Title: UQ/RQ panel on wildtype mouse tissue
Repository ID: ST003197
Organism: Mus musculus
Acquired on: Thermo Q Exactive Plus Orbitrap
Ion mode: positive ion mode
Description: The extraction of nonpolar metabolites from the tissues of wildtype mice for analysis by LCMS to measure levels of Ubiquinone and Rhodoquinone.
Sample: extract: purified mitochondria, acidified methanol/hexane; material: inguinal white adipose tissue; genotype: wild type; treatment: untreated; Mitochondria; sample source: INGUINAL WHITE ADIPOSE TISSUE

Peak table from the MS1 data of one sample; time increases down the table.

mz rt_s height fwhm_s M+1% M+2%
913.7 454 4.3e4 35 50 -
940.7 454 3.7e4 23 - -
941.7 454 3.8e4 25 - -
610.6 454 3.4e4 8 - -
915.7 454 2.8e4 20 - -
702.5 454 2.5e4 18 - -
943.7 454 1.8e4 32 - -
640.6 455 2.3e4 2 - -
680.5 456 1.1e5 12 - -
638.6 456 2.4e4 5 - -
611.6 456 2.0e4 10 - -
644.5 457 3.8e4 11 - -
766.5 457 3.4e4 21 - -
716.6 457 2.6e4 6 - -
617.5 457 1.9e4 27 - -
688.5 458 3.0e4 11 - -
628.5 459 3.7e4 15 - -
639.6 459 1.7e4 2 - -
774.6 459 1.7e4 87 - -
669.6 460 2.6e4 15 - -
819.6 460 1.5e4 8 - -
640.6 460 3.5e4 7 48 -
632.6 460 1.9e4 4 - -
659.5 460 1.6e4 99 - -
604.5 461 3.8e4 17 - -
907.8 461 3.3e4 6 - -
874.8 461 2.5e4 14 55 -
688.5 461 2.3e4 6 - -
631.6 461 2.2e4 10 - -
904.8 461 2.2e4 6 62 -
702.5 461 2.0e4 23 - -
638.6 462 4.5e4 9 44 -
672.5 462 3.1e4 7 - -
700.6 462 1.6e4 6 - -
668.6 462 6.8e4 12 46 10
916.8 462 3.0e4 4 - -
938.7 462 3.0e4 7 - -
697.7 462 2.7e4 7 29 22
630.6 463 2.0e4 18 - -
903.8 463 1.7e4 7 - -
644.5 464 3.8e4 5 - -
600.5 464 3.1e4 14 - -
696.7 464 6.4e4 36 - -
615.6 464 6.0e4 11 49 -
610.6 464 3.9e4 8 - -
666.6 465 4.4e4 10 44 -
639.6 465 1.9e4 2 - -
841.7 465 1.8e4 23 - -
874.8 465 2.4e4 16 - -
905.7 465 1.7e4 6 - -
916.8 466 3.9e4 10 51 -
744.6 466 1.5e4 13 - -
610.6 467 4.2e4 12 41 -
644.5 467 4.1e4 7 - -
911.7 467 8.9e4 18 58 -
937.7 467 5.8e4 16 69 -
915.7 467 2.1e4 7 - -
610.2 467 1.8e4 12 - -
632.6 467 1.7e4 9 - -
819.6 467 1.6e4 7 - -
890.8 468 5.6e4 10 59 30
697.7 468 2.6e4 4 34 -
666.5 468 1.8e4 39 - -
639.6 468 1.6e4 16 - -
902.8 469 2.3e4 16 - -
918.9 469 1.7e4 12 45 -
611.6 470 1.7e4 6 - -
601.5 470 1.6e4 10 - -
612.6 470 5.8e4 31 - -
672.5 470 3.3e4 9 - -
702.5 470 2.7e4 28 - -
669.6 470 2.6e4 7 - -
632.5 470 2.0e4 7 - -
843.7 470 1.7e4 17 - -
864.8 470 1.6e4 9 - -
604.5 471 3.6e4 3 - -
688.5 471 2.8e4 7 - -
640.6 472 3.2e4 5 - -
628.5 472 4.4e4 7 33 -
697.7 472 2.5e4 3 - -
644.5 473 3.5e4 5 - -
876.8 473 2.4e4 6 45 -
881.8 473 2.5e4 4 - -
716.5 475 2.2e4 6 - -
864.8 475 2.1e4 6 62 -
628.5 476 3.7e4 6 - -
612.6 476 4.5e4 8 - -
640.6 476 3.1e4 7 - -
616.6 476 3.1e4 7 - -
906.9 476 2.7e4 7 - -
697.7 476 2.0e4 4 - -
717.6 476 1.6e4 36 - -
688.5 477 2.6e4 2 - -
601.5 477 1.5e4 6 - -
672.5 478 2.8e4 3 - -
603.5 478 7.8e4 2 30 -
906.8 479 3.3e4 2 - -
874.8 479 2.3e4 10 - -
886.7 479 2.1e4 38 - -
615.6 480 6.6e4 18 49 -
638.6 480 3.3e4 5 - -
600.5 480 2.4e4 2 - -
876.8 480 2.0e4 6 - -
603.5 480 9.3e4 2 38 -
641.4 480 6.5e4 2 - -
612.6 480 4.7e4 3 55 -
766.5 480 3.3e4 7 - -
601.5 480 1.9e4 5 - -
744.6 480 1.6e4 2 - -
644.5 480 3.9e4 7 53 -
688.5 480 2.7e4 2 - -
610.6 480 4.5e4 8 - -
697.7 481 2.4e4 3 - -
716.6 481 2.2e4 4 - -
681.5 481 6.5e4 5 - -
600.5 481 3.4e4 9 - -
616.6 481 3.2e4 4 - -
930.9 481 3.0e4 4 - -
669.6 481 2.5e4 2 - -
610.2 481 1.7e4 8 - -
603.5 481 1.1e5 3 42 -
612.6 481 6.0e4 1 42 -
628.5 481 3.6e4 2 45 -
640.6 481 3.3e4 2 - -
631.6 481 3.3e4 7 - -
910.7 481 2.8e4 2 - -
688.5 481 2.8e4 2 - -
702.5 481 2.7e4 7 - -
938.7 481 2.2e4 2 - -
702.5 481 2.1e4 2 - -
943.7 481 1.6e4 1 - -
667.6 481 1.5e4 13 - -
644.5 481 3.7e4 2 - -
904.8 481 2.0e4 5 - -
630.6 481 1.6e4 3 - -
611.6 482 2.1e4 5 - -
697.7 482 2.0e4 2 - -
906.9 482 3.0e4 2 - -
641.6 482 1.7e4 28 - -
610.6 482 4.4e4 1 - -
638.6 482 3.4e4 2 - -
669.6 482 2.6e4 1 31 30
943.7 482 1.8e4 2 - -
656.5 482 1.5e4 2 - -
672.5 483 3.3e4 6 - -
716.5 483 2.2e4 1 - -
610.2 483 1.5e4 1 - -
952.8 483 2.6e4 3 - -
934.9 483 2.1e4 15 - -
881.8 483 1.8e4 10 - -
628.5 483 3.6e4 1 - -
610.6 483 4.4e4 1 - -
697.7 483 2.1e4 2 28 -
876.8 483 1.8e4 1 - -
719.5 483 1.5e4 2 - -
620.4 483 7.4e4 2 - -
638.6 483 3.5e4 1 46 -
688.5 483 2.9e4 1 - -
930.9 483 4.7e4 2 - -
702.5 483 1.7e4 2 - -
904.8 483 3.0e4 2 - -
936.8 483 2.3e4 2 - -
952.8 484 3.4e4 2 56 -
910.7 484 2.2e4 4 - -
938.7 484 2.0e4 6 - -
632.6 484 1.6e4 3 - -
628.5 484 3.7e4 2 - -
638.6 484 3.3e4 1 - -
702.4 484 2.0e4 4 - -
640.6 484 3.1e4 1 - -
612.6 484 5.1e4 1 51 -
766.6 484 2.8e4 0 - -
656.5 484 1.6e4 4 - -
936.8 484 2.8e4 1 - -
858.7 484 1.5e4 29 - -
930.9 484 5.4e4 1 - -
631.6 484 3.0e4 2 - -
615.6 485 6.8e4 5 - -
644.5 485 4.1e4 4 - -
610.6 485 3.9e4 1 - -
904.8 485 3.5e4 1 - -
906.9 485 2.9e4 2 - -
669.6 485 2.3e4 2 - -
639.6 485 1.8e4 3 - -
949.3 485 1.5e4 11 - -
640.6 485 2.6e4 1 - -
629.5 485 1.5e4 2 - -
612.6 485 4.7e4 1 - -
686.4 485 3.7e4 43 32 -
638.6 485 3.4e4 2 - -
766.5 485 3.1e4 3 - -
672.5 485 3.0e4 1 - -
958.9 485 1.6e4 9 71 -
950.3 485 1.5e4 14 - -
935.8 485 5.0e4 3 - -
668.6 486 5.7e4 25 39 -
952.8 486 4.1e4 1 56 -
904.8 486 3.5e4 1 - -
706.5 486 1.9e4 16 - -
603.5 486 1.0e5 3 - -
620.4 486 7.6e4 6 - -
930.9 486 6.2e4 2 - -
612.6 486 6.1e4 2 44 -
610.6 486 4.1e4 1 - -
644.5 486 4.0e4 2 - -
688.5 486 3.3e4 3 - -
906.8 486 2.6e4 1 - -
702.4 486 2.0e4 4 56 -
610.2 486 1.7e4 2 - -
910.3 486 5.6e4 13 - -
628.5 486 4.0e4 2 - -
707.5 486 1.6e4 18 - -
600.5 486 3.6e4 7 48 -
858.6 486 1.5e4 1 67 -
672.5 486 3.6e4 1 - -
948.3 486 1.9e4 9 - -
930.9 487 6.4e4 1 - -
610.6 487 3.7e4 1 57 -
604.5 487 3.7e4 3 - -
616.6 487 3.4e4 3 - -
911.3 487 2.8e4 12 42 -
904.8 487 4.3e4 1 - -
669.6 487 2.5e4 2 - -
909.8 487 5.4e4 2 - -
906.9 487 2.9e4 2 - -
702.5 487 2.3e4 4 - -
628.5 487 3.8e4 1 38 -
640.6 487 3.1e4 9 - -
716.6 487 2.5e4 2 - -
643.5 487 1.8e4 30 - -
610.2 487 1.6e4 2 - -
905.8 487 2.5e4 4 - -
744.6 488 1.6e4 4 - -
935.8 488 7.4e4 8 - -
639.6 488 1.6e4 6 - -
909.3 488 1.0e5 13 - -
681.5 488 5.1e4 1 - -
931.9 488 4.2e4 11 84 -
656.5 488 1.6e4 3 - -
644.5 488 4.2e4 1 - -
610.6 488 3.8e4 1 45 -
766.5 488 3.6e4 2 - -
601.5 488 1.7e4 2 - -
909.8 488 7.7e4 1 - -
612.6 488 5.1e4 2 - -
669.6 488 2.4e4 2 - -
717.6 488 1.6e4 8 - -
904.8 489 6.5e4 2 - -
644.5 489 3.5e4 1 - -
957.3 489 1.6e4 13 - -
951.8 489 8.5e4 9 59 -
930.9 489 6.4e4 2 - -
628.5 489 4.0e4 3 - -
658.5 489 2.6e4 6 - -
943.7 489 1.9e4 4 - -
927.2 489 1.8e4 2 92 -
776.6 489 1.6e4 9 - -
977.8 489 1.6e4 7 71 -
631.6 489 3.4e4 9 48 -
933.7 489 2.9e4 20 - -
915.7 489 2.3e4 16 - -
630.6 489 2.1e4 2 - -
929.2 489 1.6e4 11 - -
936.8 489 5.0e4 9 - -
638.6 489 3.1e4 2 - -
959.3 489 1.6e4 10 - -
604.5 489 4.3e4 2 - -
610.6 489 3.9e4 1 - -
612.6 489 6.3e4 2 - -
702.5 489 2.0e4 2 - -
644.5 490 4.4e4 3 - -
697.7 490 2.2e4 6 - -
760.6 490 1.9e4 4 - -
930.9 490 5.0e4 1 - -
952.8 490 4.9e4 1 - -
767.5 490 1.7e4 5 - -
615.6 490 6.2e4 5 50 -
938.7 490 1.9e4 2 - -
610.3 490 1.8e4 1 - -
705.5 490 1.8e4 27 - -
858.7 490 1.7e4 4 - -
667.6 490 1.5e4 4 - -
952.8 490 4.5e4 4 - -
958.3 490 1.7e4 12 - -
628.5 490 4.4e4 2 - -
601.5 490 2.1e4 3 - -
857.7 490 1.9e4 7 - -
930.9 490 5.7e4 2 - -
905.9 490 5.5e4 3 - -
610.6 491 4.0e4 3 41 -
702.4 491 1.8e4 2 - -
688.5 491 3.3e4 5 - -
669.6 491 2.4e4 1 - -
601.5 491 1.8e4 1 - -
819.6 491 1.7e4 6 - -
610.6 491 3.2e4 1 52 -
933.9 491 2.1e4 18 - -
717.6 491 1.7e4 3 - -
904.8 491 1.0e5 3 - -
994.8 491 2.0e4 14 66 -
644.5 492 3.6e4 1 - -
681.5 492 6.8e4 2 - -
634.5 492 6.7e4 13 - -
766.5 492 3.2e4 2 - -
616.6 492 3.2e4 5 - -
738.5 492 1.7e4 3 - -
612.6 492 5.5e4 3 - -
628.5 492 4.2e4 3 42 -
688.5 492 2.9e4 2 - -
892.7 492 2.7e4 61 - -
669.6 492 2.3e4 5 - -
630.6 492 2.0e4 4 - -
659.5 492 1.8e4 16 - -
614.6 492 5.0e4 15 - -
697.6 492 1.9e4 2 28 -
744.6 492 1.6e4 3 - -
938.7 492 2.0e4 1 - -
616.5 493 3.1e4 5 - -
638.6 493 2.7e4 1 - -
904.8 493 1.1e5 2 - -
716.5 493 2.2e4 1 - -
612.6 494 7.3e4 2 - -
927.8 494 6.7e4 9 43 -
604.5 494 5.8e4 2 49 16
911.8 494 5.1e4 4 - -
610.6 494 4.2e4 1 - -
644.5 494 4.2e4 1 - -
766.5 494 3.3e4 3 - -
881.6 494 3.0e4 2 - -
969.7 494 2.8e4 12 51 -
610.2 494 1.9e4 1 - -
815.7 494 1.6e4 1 - -
840.7 494 1.5e4 1 - -
620.4 494 7.6e4 9 - -
638.6 494 2.7e4 1 - -
716.5 494 2.5e4 1 - -
632.6 494 2.3e4 2 - -
938.7 494 2.1e4 3 - -
658.5 494 2.7e4 11 - -
610.6 494 3.6e4 1 51 -
936.8 494 2.5e4 3 - -
968.8 494 2.2e4 14 - -
689.5 494 2.1e4 13 - -
645.5 494 2.2e4 46 - -
610.2 494 1.9e4 2 - -
904.8 495 1.1e5 1 65 -
930.9 495 3.0e4 1 - -
638.6 495 2.6e4 1 - -
952.8 495 2.4e4 3 - -
612.6 495 5.7e4 1 36 -
935.8 495 3.3e4 2 - -
647.5 495 1.6e4 13 - -
672.5 495 3.4e4 3 - -
688.5 495 3.0e4 2 - -
930.8 495 2.7e4 1 - -
601.5 495 1.8e4 4 - -
904.8 495 1.1e5 3 - -
967.7 495 3.1e4 13 - -
613.6 495 2.0e4 1 - -
600.5 496 3.5e4 3 - -
638.6 496 2.6e4 2 52 -
697.7 496 1.8e4 6 - -
610.6 496 4.1e4 2 42 -
911.8 496 2.9e4 3 - -
935.8 496 2.7e4 2 - -
930.9 496 2.5e4 4 - -
766.5 496 3.1e4 1 53 -
612.6 496 5.0e4 2 44 -
604.5 496 3.5e4 2 - -
744.6 496 1.7e4 1 - -
644.5 496 3.9e4 3 - -
936.8 496 1.7e4 3 - -
682.5 497 2.2e4 125 - -
669.6 497 2.1e4 1 - -
612.6 497 5.3e4 1 - -
766.5 497 3.1e4 1 - -
631.6 497 2.9e4 10 - -
716.6 497 2.3e4 4 - -
610.2 497 1.7e4 1 - -
883.8 497 4.1e4 2 - -
628.6 497 3.1e4 1 44 -
611.6 497 1.5e4 2 - -
600.5 497 3.2e4 3 - -
688.5 497 2.8e4 2 - -
681.5 497 6.2e4 2 - -
943.7 497 2.3e4 10 - -
915.7 497 2.2e4 18 - -
938.7 497 1.8e4 3 - -
612.6 498 6.1e4 2 40 -
604.5 498 4.3e4 2 - -
628.5 498 3.9e4 3 - -
766.5 498 3.2e4 2 - -
672.5 498 3.2e4 2 - -
640.6 498 2.7e4 2 - -
630.6 498 2.2e4 9 - -
952.8 498 1.9e4 2 - -
669.6 498 1.9e4 1 - -
644.5 498 4.4e4 3 - -
638.6 498 2.7e4 1 45 -
610.6 498 4.1e4 2 - -
